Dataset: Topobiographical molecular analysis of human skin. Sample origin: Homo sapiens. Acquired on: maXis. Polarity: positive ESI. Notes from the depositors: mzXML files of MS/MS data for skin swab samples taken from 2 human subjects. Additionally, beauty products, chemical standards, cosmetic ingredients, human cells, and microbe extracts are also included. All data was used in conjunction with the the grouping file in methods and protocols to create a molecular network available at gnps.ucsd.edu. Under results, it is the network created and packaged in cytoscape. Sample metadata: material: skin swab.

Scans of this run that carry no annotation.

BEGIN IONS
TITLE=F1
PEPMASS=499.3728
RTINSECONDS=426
133.085 7
309.191 5
329.310 7
330.237 6
377.210 5
392.749 11
395.224 6
421.194 6
490.858 68
491.360 56
491.859 16
493.335 34
493.838 16
499.372 100
END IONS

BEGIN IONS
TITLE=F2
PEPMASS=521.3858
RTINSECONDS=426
133.086 9
162.985 9
165.130 7
262.136 8
295.686 8
318.220 7
351.760 8
457.165 9
512.872 46
513.371 24
513.879 16
515.345 23
515.844 16
521.383 100
END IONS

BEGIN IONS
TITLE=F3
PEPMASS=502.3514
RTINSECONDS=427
133.083 32
177.111 31
221.140 23
254.143 22
421.196 22
490.859 92
491.358 98
491.861 46
493.334 94
493.835 78
499.368 99
499.874 100
500.375 42
502.348 97
END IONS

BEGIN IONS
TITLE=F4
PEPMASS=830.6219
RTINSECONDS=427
157.121 14
215.165 17
254.819 10
269.174 9
331.253 10
351.219 10
427.213 13
428.227 15
429.203 8
530.356 8
780.114 9
813.605 11
828.075 8
830.622 100
END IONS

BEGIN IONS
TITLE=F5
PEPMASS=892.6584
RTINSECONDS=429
131.066 3
133.085 3
177.109 4
329.310 2
330.324 2
365.128 2
381.248 2
483.216 3
529.314 2
545.800 2
655.420 2
875.632 6
876.629 8
892.658 100
END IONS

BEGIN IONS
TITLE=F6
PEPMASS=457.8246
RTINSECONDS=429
133.087 17
210.120 18
221.137 18
232.130 17
340.211 22
351.198 31
446.831 100
447.334 80
447.832 23
449.311 97
449.812 93
450.318 31
455.346 36
457.821 94
END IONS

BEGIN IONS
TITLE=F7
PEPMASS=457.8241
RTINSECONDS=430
133.086 19
329.307 10
340.205 10
351.203 29
351.708 11
446.834 54
447.332 20
447.836 11
449.307 36
449.813 31
450.320 19
455.343 30
455.843 21
457.825 100
END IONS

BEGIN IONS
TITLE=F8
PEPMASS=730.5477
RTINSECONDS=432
115.112 81
117.091 56
173.151 95
174.162 55
175.133 25
231.194 100
232.200 46
233.171 29
289.236 81
291.217 33
405.324 37
713.544 66
714.536 54
715.556 29
END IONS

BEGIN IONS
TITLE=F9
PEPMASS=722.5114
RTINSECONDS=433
133.086 5
207.055 5
261.113 5
283.263 8
285.281 5
289.230 5
325.697 7
578.067 6
578.765 5
717.097 5
718.563 21
719.557 8
719.957 5
722.512 100
END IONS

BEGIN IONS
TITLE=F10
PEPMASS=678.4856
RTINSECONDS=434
133.088 11
210.102 9
280.226 9
284.157 9
309.196 10
311.290 17
337.103 37
338.107 10
365.132 82
366.139 16
367.147 11
643.326 9
674.529 11
678.487 100
END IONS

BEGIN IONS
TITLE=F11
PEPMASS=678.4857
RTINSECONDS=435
124.078 4
133.085 4
213.110 4
283.262 6
337.103 14
338.114 4
338.204 4
365.134 27
580.872 5
621.334 4
673.077 4
675.538 5
675.922 4
678.486 100
END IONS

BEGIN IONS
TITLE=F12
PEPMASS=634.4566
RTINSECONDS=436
212.141 5
221.139 7
283.219 5
283.261 9
287.171 5
311.292 13
312.297 10
337.107 5
340.185 6
614.476 6
631.509 6
632.420 7
632.750 6
634.457 100
END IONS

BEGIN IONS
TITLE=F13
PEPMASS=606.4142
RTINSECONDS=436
116.086 9
283.263 89
284.264 28
365.134 20
465.238 9
523.178 9
523.285 13
554.375 9
597.894 23
598.409 13
598.901 9
601.878 9
603.395 10
606.414 100
END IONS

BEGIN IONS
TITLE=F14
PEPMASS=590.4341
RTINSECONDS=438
131.071 9
134.092 9
233.072 10
247.879 9
274.148 9
283.263 51
284.266 21
311.292 26
571.460 9
587.381 11
587.484 10
587.887 21
588.313 9
590.431 100
END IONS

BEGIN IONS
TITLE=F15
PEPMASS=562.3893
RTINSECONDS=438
111.042 6
215.140 6
283.262 100
284.269 25
317.199 9
319.193 11
337.209 6
552.103 6
553.875 27
554.371 17
554.873 12
556.348 21
556.848 6
562.389 52
END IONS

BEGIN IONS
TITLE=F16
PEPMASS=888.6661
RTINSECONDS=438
141.098 9
145.103 9
157.121 14
215.166 10
228.121 9
233.075 9
273.215 11
283.261 19
311.294 13
341.293 10
639.469 19
643.366 9
851.572 11
888.659 100
END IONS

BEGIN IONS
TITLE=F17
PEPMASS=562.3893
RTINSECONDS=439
154.097 8
166.125 8
283.263 77
284.267 19
317.206 7
319.189 8
337.207 14
456.805 8
553.872 34
554.377 14
556.365 11
556.857 9
560.289 9
562.387 100
END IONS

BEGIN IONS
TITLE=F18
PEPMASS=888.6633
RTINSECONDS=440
157.122 16
217.178 5
224.091 7
311.292 7
365.122 6
797.019 6
851.566 6
855.567 6
871.646 6
873.690 5
885.594 6
885.997 6
886.595 6
888.664 100
END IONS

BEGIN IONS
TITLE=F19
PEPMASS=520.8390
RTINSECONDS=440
263.157 12
283.262 100
284.268 27
285.267 12
509.847 24
510.351 14
510.852 18
511.353 8
512.330 30
512.826 13
513.324 13
518.361 32
518.859 15
520.837 45
END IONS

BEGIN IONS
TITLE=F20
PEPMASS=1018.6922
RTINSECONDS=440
109.079 4
125.061 4
155.073 5
269.138 4
283.262 88
284.266 30
285.266 5
337.108 4
403.249 5
416.342 4
446.970 4
850.625 4
1003.669 5
1018.691 100
END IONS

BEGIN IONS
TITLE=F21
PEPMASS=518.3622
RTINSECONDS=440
133.085 9
281.088 9
283.263 100
284.268 34
285.264 8
509.846 31
510.351 23
510.850 12
511.358 10
512.330 23
512.824 20
515.266 8
516.271 11
518.358 46
END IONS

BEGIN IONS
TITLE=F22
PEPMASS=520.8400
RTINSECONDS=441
133.083 13
283.263 83
284.266 19
393.205 14
509.847 45
510.345 62
510.853 13
512.324 39
512.829 38
513.320 13
518.360 58
518.411 12
518.862 25
520.838 100
END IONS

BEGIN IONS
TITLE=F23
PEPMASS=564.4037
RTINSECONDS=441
133.087 13
146.101 11
157.125 9
251.129 9
283.263 100
284.266 34
509.244 10
555.889 28
556.389 20
556.895 26
558.363 10
561.673 10
562.423 9
564.403 78
END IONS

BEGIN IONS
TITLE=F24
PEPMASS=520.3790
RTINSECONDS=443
133.084 6
196.084 6
283.263 100
284.269 15
309.191 6
457.276 5
503.354 6
511.864 28
512.367 22
512.871 7
514.340 19
514.845 13
515.349 5
520.378 41
END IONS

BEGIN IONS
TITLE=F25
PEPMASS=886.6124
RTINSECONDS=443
131.071 4
273.195 4
281.245 4
283.264 100
284.227 5
284.265 26
311.294 4
415.997 5
600.450 4
635.328 5
646.320 4
869.591 28
872.597 4
886.606 89
END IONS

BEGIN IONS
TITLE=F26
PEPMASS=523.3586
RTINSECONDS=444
117.996 11
133.085 12
283.262 100
284.266 38
317.713 10
511.858 32
512.366 34
514.343 17
514.837 20
520.371 23
520.875 55
521.215 24
521.379 24
523.355 49
END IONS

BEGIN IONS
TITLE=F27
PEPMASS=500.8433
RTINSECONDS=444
239.236 7
245.144 6
276.154 6
283.262 100
284.265 24
489.850 26
490.351 30
490.854 12
492.327 28
492.826 26
493.839 6
498.363 29
498.866 16
500.842 60
END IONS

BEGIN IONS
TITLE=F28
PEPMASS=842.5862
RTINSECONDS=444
99.044 13
133.084 9
137.062 6
163.079 7
233.197 7
283.264 98
284.264 28
311.294 6
682.087 6
825.556 31
826.559 15
827.562 7
840.496 14
842.586 100
END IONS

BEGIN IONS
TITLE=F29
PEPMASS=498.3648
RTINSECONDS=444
219.119 6
230.155 6
239.158 8
243.156 6
283.262 100
284.265 17
489.848 16
490.350 15
490.853 18
492.326 20
492.829 18
493.335 14
496.419 8
498.363 47
END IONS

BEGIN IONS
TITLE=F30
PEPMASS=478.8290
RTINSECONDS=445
133.086 7
135.121 8
283.262 100
284.265 27
367.980 8
460.556 8
467.831 17
470.314 50
470.814 31
471.326 9
472.331 14
476.347 24
477.320 13
478.828 65
END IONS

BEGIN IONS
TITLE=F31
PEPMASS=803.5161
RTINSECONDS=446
265.156 6
284.267 10
374.912 6
455.331 7
547.283 9
637.540 6
766.511 6
783.143 6
783.527 8
797.033 6
799.556 10
800.564 12
801.568 9
803.513 100
END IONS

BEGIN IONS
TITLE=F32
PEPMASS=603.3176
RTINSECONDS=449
142.938 6
195.122 6
235.107 7
311.295 6
331.007 6
337.123 7
365.136 10
382.425 7
499.361 7
524.455 7
525.452 7
600.913 6
601.410 6
603.313 100
END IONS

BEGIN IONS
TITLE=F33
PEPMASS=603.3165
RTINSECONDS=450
94.059 8
133.085 11
185.082 8
199.165 7
239.081 18
241.108 10
265.167 7
365.139 11
435.301 7
483.365 14
486.385 7
523.408 14
524.444 17
603.313 100
END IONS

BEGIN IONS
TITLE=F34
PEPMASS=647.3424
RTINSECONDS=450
99.054 8
193.041 7
196.059 7
239.092 11
253.089 7
265.128 7
287.130 8
309.130 13
337.102 15
378.261 7
484.366 7
527.387 14
528.393 23
647.341 100
END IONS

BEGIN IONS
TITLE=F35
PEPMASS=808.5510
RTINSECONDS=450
118.078 14
197.007 13
285.269 23
329.244 14
442.237 14
459.354 12
552.346 16
556.686 13
560.064 13
684.634 16
702.151 13
748.538 16
804.595 30
808.546 100
END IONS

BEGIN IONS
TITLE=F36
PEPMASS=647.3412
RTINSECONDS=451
128.092 4
232.126 4
239.083 4
337.107 13
347.255 5
417.280 4
442.748 4
523.368 4
527.393 27
528.394 11
567.382 7
567.434 4
568.489 4
647.339 100
END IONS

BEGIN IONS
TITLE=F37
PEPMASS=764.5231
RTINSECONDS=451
175.133 20
283.259 18
284.263 28
285.281 18
311.296 18
545.405 23
563.365 22
613.421 19
633.931 18
706.864 18
712.362 18
760.568 31
761.573 25
764.522 100
END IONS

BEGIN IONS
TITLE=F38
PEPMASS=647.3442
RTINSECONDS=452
117.091 5
132.017 4
142.937 5
235.800 3
239.083 5
337.103 8
391.296 4
527.388 17
567.375 4
567.446 12
568.473 5
569.479 4
600.921 4
647.340 100
END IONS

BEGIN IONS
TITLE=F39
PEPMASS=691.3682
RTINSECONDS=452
142.937 6
240.081 4
244.130 4
265.101 5
337.104 4
365.135 7
527.387 5
571.418 19
572.419 10
573.422 6
573.716 4
591.425 4
689.514 4
691.366 100
END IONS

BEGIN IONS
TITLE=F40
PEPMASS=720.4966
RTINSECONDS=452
95.086 18
105.033 21
125.001 18
144.079 21
170.912 17
200.145 20
243.172 18
330.747 18
381.951 21
396.147 20
670.835 17
712.460 17
716.540 28
720.501 100
END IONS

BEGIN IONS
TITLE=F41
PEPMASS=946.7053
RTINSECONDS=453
109.027 4
115.077 4
157.124 10
158.122 5
176.142 4
201.094 5
215.167 7
267.165 5
268.164 4
523.379 5
848.633 7
853.574 8
930.659 7
946.700 100
END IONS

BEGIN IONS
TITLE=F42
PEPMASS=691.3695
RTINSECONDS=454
142.939 6
225.167 5
239.086 8
366.262 4
485.342 4
527.390 5
571.417 29
572.414 8
589.434 5
591.451 4
611.461 7
612.467 5
681.482 5
691.368 100
END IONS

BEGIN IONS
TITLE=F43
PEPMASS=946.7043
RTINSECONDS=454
135.082 9
157.126 15
177.112 9
189.123 10
273.209 16
283.256 11
329.168 9
349.254 12
400.153 10
779.418 9
848.631 17
849.635 34
853.595 50
946.699 100
END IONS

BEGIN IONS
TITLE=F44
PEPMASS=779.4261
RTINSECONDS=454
133.090 4
144.930 4
239.084 6
251.053 4
271.144 4
659.468 36
660.472 8
661.469 4
677.473 5
678.476 5
679.483 8
691.379 4
729.357 4
779.421 100
END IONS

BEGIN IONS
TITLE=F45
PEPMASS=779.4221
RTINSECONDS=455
113.058 3
142.942 2
175.144 3
195.060 2
659.471 21
660.479 8
661.469 5
677.490 3
678.483 4
679.471 7
699.522 6
700.525 3
701.082 3
779.421 100
END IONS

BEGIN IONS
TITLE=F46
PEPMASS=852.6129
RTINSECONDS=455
233.201 3
365.175 3
367.744 3
447.287 3
511.380 3
549.830 3
599.447 3
760.581 5
781.402 3
806.093 3
848.658 8
849.653 10
850.653 4
852.610 100
END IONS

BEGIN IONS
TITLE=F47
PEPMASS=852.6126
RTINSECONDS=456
115.079 3
115.115 3
161.062 1
173.152 3
255.156 2
389.252 2
465.009 2
760.577 8
761.584 2
848.539 2
848.654 14
849.655 4
850.650 3
852.610 100
END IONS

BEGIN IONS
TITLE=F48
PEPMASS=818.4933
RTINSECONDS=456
286.969 4
303.183 4
311.295 4
703.503 7
704.497 4
716.563 5
717.551 15
718.556 8
721.508 100
722.508 55
723.510 16
724.522 5
758.437 5
809.455 4
END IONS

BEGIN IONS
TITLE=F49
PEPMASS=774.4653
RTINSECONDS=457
125.097 6
133.095 5
301.213 5
313.066 5
339.287 6
579.344 6
659.475 9
673.531 9
674.538 8
677.362 5
677.482 100
678.483 48
679.485 14
770.989 5
END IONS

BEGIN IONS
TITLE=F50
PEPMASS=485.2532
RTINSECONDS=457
109.100 7
111.081 9
115.964 8
157.092 11
163.072 8
191.102 8
213.119 13
231.118 20
311.253 8
313.273 8
407.292 8
449.218 8
482.354 10
485.251 100
END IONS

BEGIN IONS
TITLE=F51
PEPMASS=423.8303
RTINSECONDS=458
115.113 25
116.115 17
117.090 68
173.154 100
185.138 20
193.144 25
214.153 31
231.196 19
233.174 24
243.177 20
289.236 25
291.218 21
347.284 19
405.315 18
END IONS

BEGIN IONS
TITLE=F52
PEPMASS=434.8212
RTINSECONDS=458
115.111 85
130.014 20
173.153 60
174.154 23
214.154 52
231.195 24
243.173 35
272.198 30
301.224 21
369.267 24
415.311 29
425.335 24
426.305 100
426.804 62
END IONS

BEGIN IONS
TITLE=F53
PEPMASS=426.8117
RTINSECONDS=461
115.116 74
117.090 54
129.073 60
173.155 100
174.156 69
175.136 57
175.159 66
190.968 54
197.119 54
228.166 60
233.078 54
311.218 54
370.253 57
407.356 57
END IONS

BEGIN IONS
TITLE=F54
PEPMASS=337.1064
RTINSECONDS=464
107.073 3
113.134 2
140.996 2
173.129 2
198.030 2
212.249 2
213.038 2
217.193 2
237.108 2
276.203 2
291.191 2
317.301 2
335.308 2
337.105 100
END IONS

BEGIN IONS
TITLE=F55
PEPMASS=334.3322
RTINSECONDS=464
105.034 66
107.070 28
113.132 17
115.081 21
129.069 19
149.060 100
150.066 30
227.206 18
238.068 17
290.184 17
318.301 17
END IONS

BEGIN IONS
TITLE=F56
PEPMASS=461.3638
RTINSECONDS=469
115.111 30
173.155 19
214.154 49
243.175 23
272.194 27
301.216 21
361.328 37
383.313 18
384.319 17
452.850 54
453.350 20
455.328 100
455.827 26
456.323 22
END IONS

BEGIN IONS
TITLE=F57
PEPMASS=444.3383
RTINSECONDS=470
115.076 10
115.110 39
117.090 54
118.096 10
173.153 62
174.156 10
175.133 100
231.198 8
233.175 42
235.193 8
291.215 17
349.259 20
350.270 9
407.296 10
END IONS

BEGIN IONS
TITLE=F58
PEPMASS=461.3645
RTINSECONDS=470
115.112 26
173.154 46
214.156 25
231.195 21
233.176 19
269.721 19
301.223 18
361.329 16
383.316 36
452.848 91
453.349 30
455.329 100
455.829 45
461.366 25
END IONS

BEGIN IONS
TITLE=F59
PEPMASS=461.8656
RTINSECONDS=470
115.113 32
173.154 70
214.154 44
231.195 27
233.173 30
243.176 23
269.723 31
272.196 27
301.217 19
383.314 25
452.850 100
453.351 39
455.326 97
455.829 50
END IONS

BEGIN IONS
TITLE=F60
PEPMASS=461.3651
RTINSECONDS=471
115.111 34
173.154 57
174.157 10
175.132 10
214.157 19
231.197 13
243.174 19
272.197 18
383.311 14
452.850 40
453.350 35
453.850 15
455.327 100
455.832 35
END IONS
